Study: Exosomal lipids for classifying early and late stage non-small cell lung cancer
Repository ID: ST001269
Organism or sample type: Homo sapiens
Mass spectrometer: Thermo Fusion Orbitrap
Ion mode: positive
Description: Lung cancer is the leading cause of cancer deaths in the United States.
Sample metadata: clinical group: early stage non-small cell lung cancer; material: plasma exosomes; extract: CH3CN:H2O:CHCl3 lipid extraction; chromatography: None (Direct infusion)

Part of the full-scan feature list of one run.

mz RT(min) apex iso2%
879.741 0.87 4.5e5 -
789.620 0.87 8.6e4 -
739.651 0.87 2.3e4 -
823.679 0.87 2.0e4 -
905.757 1.05 1.3e5 -
814.632 1.05 2.2e4 -
950.817 1.05 2.1e4 -
1214.962 1.14 3.4e4 -
1214.937 1.14 2.9e4 -
356.909 1.14 2.5e4 -
528.912 1.14 2.5e4 -
368.883 1.14 2.2e4 -
310.236 1.14 1.7e4 -
924.801 1.23 7.6e4 -
843.583 1.23 2.1e4 -
974.813 1.32 1.7e4 -
300.895 1.41 2.2e4 -
363.930 1.50 1.8e4 -
676.864 1.59 5.2e4 -
696.847 1.59 3.1e4 -
460.924 1.59 2.8e4 -
596.899 1.59 2.5e4 -
337.178 1.59 2.0e4 -
764.834 1.59 1.8e4 -
635.880 1.68 4.5e4 -
436.870 1.68 3.7e4 -
845.111 1.68 2.0e4 -
404.915 1.68 2.0e4 -
689.606 1.77 2.4e4 -
227.955 1.77 2.2e4 -
338.342 1.86 5.7e6 -
822.755 1.86 2.3e5 -
332.280 1.95 2.8e5 -
354.337 1.95 2.4e5 -
764.574 1.95 1.3e5 -
256.175 1.95 1.2e5 -
780.554 1.95 8.4e4 -
750.559 1.95 8.0e4 -
283.175 1.95 7.4e4 -
376.319 1.95 6.4e4 -
674.672 1.95 5.1e4 -
195.102 2.04 1.7e6 -
288.290 2.04 1.2e6 -
388.254 2.04 7.7e5 -
344.228 2.04 5.1e5 -
300.202 2.04 3.1e5 -
355.368 2.04 2.9e5 -
286.274 2.04 2.7e5 -
239.149 2.04 2.1e5 -
560.328 2.04 2.0e5 -
270.316 2.04 1.7e5 -
236.113 2.04 1.7e5 -
316.212 2.04 1.6e5 -
228.269 2.04 1.5e5 -
283.190 2.04 1.3e5 -
251.201 2.04 1.1e5 -
907.772 2.04 1.1e5 -
200.165 2.04 9.2e4 -
308.134 2.04 9.0e4 -
926.817 2.04 8.8e4 -
789.620 2.04 8.5e4 -
239.128 2.04 8.3e4 -
173.449 2.04 8.0e4 -
294.206 2.04 7.2e4 -
271.282 2.04 6.6e4 -
447.904 2.04 6.4e4 -
474.291 2.04 6.2e4 -
237.149 2.04 6.1e4 -
244.191 2.04 5.3e4 -
384.223 2.04 5.2e4 -
302.196 2.04 5.0e4 -
505.174 2.04 4.9e4 -
167.070 2.04 4.9e4 -
330.300 2.04 4.8e4 -
286.310 2.04 4.4e4 -
583.879 2.04 4.3e4 -
242.211 2.04 4.2e4 -
203.107 2.04 4.2e4 -
269.175 2.04 4.2e4 -
256.300 2.04 4.1e4 -
281.175 2.04 4.1e4 -
896.797 2.04 4.1e4 -
217.084 2.04 4.0e4 -
431.917 2.04 4.0e4 -
515.891 2.04 3.8e4 -
209.154 2.04 3.7e4 -
371.316 2.04 3.5e4 -
703.867 2.04 3.2e4 -
360.324 2.13 1.4e6 -
877.805 2.13 9.5e5 -
244.264 2.13 7.1e5 -
810.601 2.13 6.9e5 -
898.786 2.13 3.9e5 -
761.589 2.13 3.5e5 -
316.321 2.13 3.2e5 -
321.315 2.13 1.7e5 -
310.310 2.13 1.5e5 -
411.431 2.13 1.4e5 -
924.802 2.13 1.3e5 -
366.373 2.13 1.1e5 -
180.138 2.13 9.6e4 -
251.164 2.13 7.2e4 -
268.263 2.13 7.0e4 -
986.926 2.13 6.6e4 -
465.218 2.13 6.2e4 -
692.407 2.13 5.9e4 -
376.298 2.13 5.3e4 -
312.326 2.13 4.9e4 -
652.412 2.13 4.9e4 -
737.167 2.13 4.4e4 -
225.148 2.13 4.2e4 -
369.199 2.13 4.2e4 -
1214.982 2.13 4.1e4 -
1215.232 2.13 3.8e4 -
338.342 2.22 8.1e6 3
219.174 2.22 5.4e6 1
193.122 2.22 1.2e6 17
235.169 2.22 8.7e5 -
432.280 2.22 8.6e5 -
529.462 2.22 6.9e5 8
476.307 2.22 6.7e5 -
221.154 2.22 5.8e5 -
520.333 2.22 4.7e5 -
279.232 2.22 4.7e5 -
336.326 2.22 4.3e5 -
272.295 2.22 2.7e5 -
564.359 2.22 2.6e5 -
578.514 2.22 2.3e5 -
822.755 2.22 2.3e5 -
209.117 2.22 2.1e5 -
179.107 2.22 2.1e5 -
255.159 2.22 2.0e5 -
516.302 2.22 2.0e5 -
340.357 2.22 2.0e5 -
249.185 2.22 2.0e5 -
327.201 2.22 2.0e5 -
371.228 2.22 1.9e5 -
548.504 2.22 1.9e5 -
472.275 2.22 1.7e5 -
369.384 2.22 1.6e5 -
673.661 2.22 1.6e5 -
333.204 2.22 1.5e5 -
604.354 2.22 1.5e5 -
736.543 2.22 1.4e5 -
217.159 2.22 1.4e5 -
697.658 2.22 1.3e5 -
1000.788 2.22 1.3e5 -
648.380 2.22 1.3e5 -
282.279 2.22 1.2e5 -
205.159 2.22 1.2e5 -
473.399 2.22 1.1e5 -
272.258 2.22 1.1e5 -
277.180 2.22 1.1e5 -
608.385 2.22 1.1e5 -
223.133 2.22 1.1e5 -
203.143 2.22 1.1e5 -
692.480 2.22 1.1e5 -
428.249 2.22 1.0e5 -
284.295 2.22 1.0e5 -
694.496 2.22 1.0e5 -
583.470 2.22 1.0e5 -
792.606 2.22 9.3e4 -
221.117 2.22 9.3e4 -
253.180 2.22 9.0e4 -
256.263 2.22 9.0e4 -
277.216 2.22 8.7e4 -
608.473 2.22 8.6e4 -
652.500 2.22 8.4e4 -
207.174 2.22 8.2e4 -
241.143 2.22 7.9e4 -
236.177 2.22 7.6e4 -
275.162 2.22 7.4e4 -
225.112 2.22 7.4e4 -
291.195 2.22 7.4e4 -
564.447 2.22 7.4e4 -
220.182 2.22 7.1e4 -
352.321 2.22 7.1e4 -
304.285 2.22 7.1e4 -
271.154 2.22 6.9e4 -
415.254 2.22 6.8e4 -
606.546 2.22 6.5e4 -
564.499 2.22 6.5e4 -
300.290 2.22 6.2e4 -
569.454 2.22 6.2e4 -
237.185 2.22 5.9e4 -
267.195 2.22 5.8e4 -
696.526 2.22 5.7e4 -
253.143 2.22 5.7e4 -
331.224 2.22 5.4e4 -
269.138 2.22 5.3e4 -
601.193 2.22 5.0e4 -
995.986 2.22 4.8e4 -
518.317 2.22 4.8e4 -
267.159 2.22 4.7e4 -
313.201 2.22 4.7e4 -
191.107 2.22 4.7e4 -
271.274 2.22 4.6e4 -
299.185 2.22 4.5e4 -
265.180 2.22 4.5e4 -
195.138 2.22 4.5e4 -
